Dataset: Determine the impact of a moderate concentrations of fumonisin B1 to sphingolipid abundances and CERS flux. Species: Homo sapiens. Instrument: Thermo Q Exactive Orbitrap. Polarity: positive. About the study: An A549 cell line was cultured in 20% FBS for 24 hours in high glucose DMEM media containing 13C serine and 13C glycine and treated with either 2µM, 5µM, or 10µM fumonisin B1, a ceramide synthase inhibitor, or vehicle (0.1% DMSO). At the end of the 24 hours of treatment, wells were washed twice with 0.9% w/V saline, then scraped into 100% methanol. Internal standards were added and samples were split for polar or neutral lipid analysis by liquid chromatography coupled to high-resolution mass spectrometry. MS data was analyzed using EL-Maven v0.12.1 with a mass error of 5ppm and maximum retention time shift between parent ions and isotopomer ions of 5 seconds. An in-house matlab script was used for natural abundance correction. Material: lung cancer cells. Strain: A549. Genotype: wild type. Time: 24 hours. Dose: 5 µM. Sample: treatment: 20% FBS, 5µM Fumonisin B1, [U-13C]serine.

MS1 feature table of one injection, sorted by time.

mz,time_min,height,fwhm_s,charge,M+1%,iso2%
1479.117,11.22,2.4e5,4,-,-,-
1421.107,11.22,9.1e5,4,1,102,86
637.499,11.22,4.7e5,5,-,-,-
1429.140,11.22,4.2e5,2,-,-,-
760.489,11.22,3.1e5,2,-,-,-
540.503,11.23,1.3e6,6,1,41,-
741.531,11.23,1.3e6,3,-,-,-
1459.121,11.23,1.1e6,4,1,104,75
1426.138,11.23,1.0e6,3,1,100,-
688.528,11.23,5.9e5,8,-,-,-
818.594,11.23,3.9e5,5,-,-,-
1592.147,11.24,1.6e6,4,1,78,-
835.621,11.24,1.6e6,5,1,57,-
1485.129,11.24,1.3e6,5,-,-,-
1210.814,11.24,1.1e6,5,1,111,42
666.483,11.24,5.8e5,6,-,-,-
1520.133,11.24,5.5e5,3,-,-,-
743.540,11.24,5.4e5,17,-,-,-
1384.091,11.24,5.2e5,3,-,-,-
1511.139,11.24,4.5e5,3,-,-,-
794.509,11.24,2.8e5,5,-,-,-
1590.131,11.24,2.6e5,5,-,-,-
778.535,11.25,1.6e6,7,-,-,-
636.496,11.25,1.1e6,5,-,-,-
776.580,11.25,9.4e5,5,1,50,-
1616.141,11.25,4.6e5,4,-,-,-
668.489,11.25,2.7e5,4,-,-,-
802.558,11.25,2.3e5,3,-,-,-
1433.105,11.26,1.1e6,6,1,78,93
685.564,11.26,9.8e5,5,1,52,51
641.550,11.26,9.6e5,11,-,-,-
918.606,11.26,8.9e5,4,1,50,-
913.580,11.26,8.8e5,4,1,54,-
580.538,11.26,7.1e5,7,-,-,-
729.569,11.26,6.7e5,4,-,-,-
695.630,11.26,6.4e5,5,-,-,-
876.552,11.26,4.4e5,2,-,-,-
661.527,11.26,3.7e5,4,-,-,-
816.566,11.27,1.3e6,4,-,-,-
1447.123,11.27,3.5e5,3,1,129,-
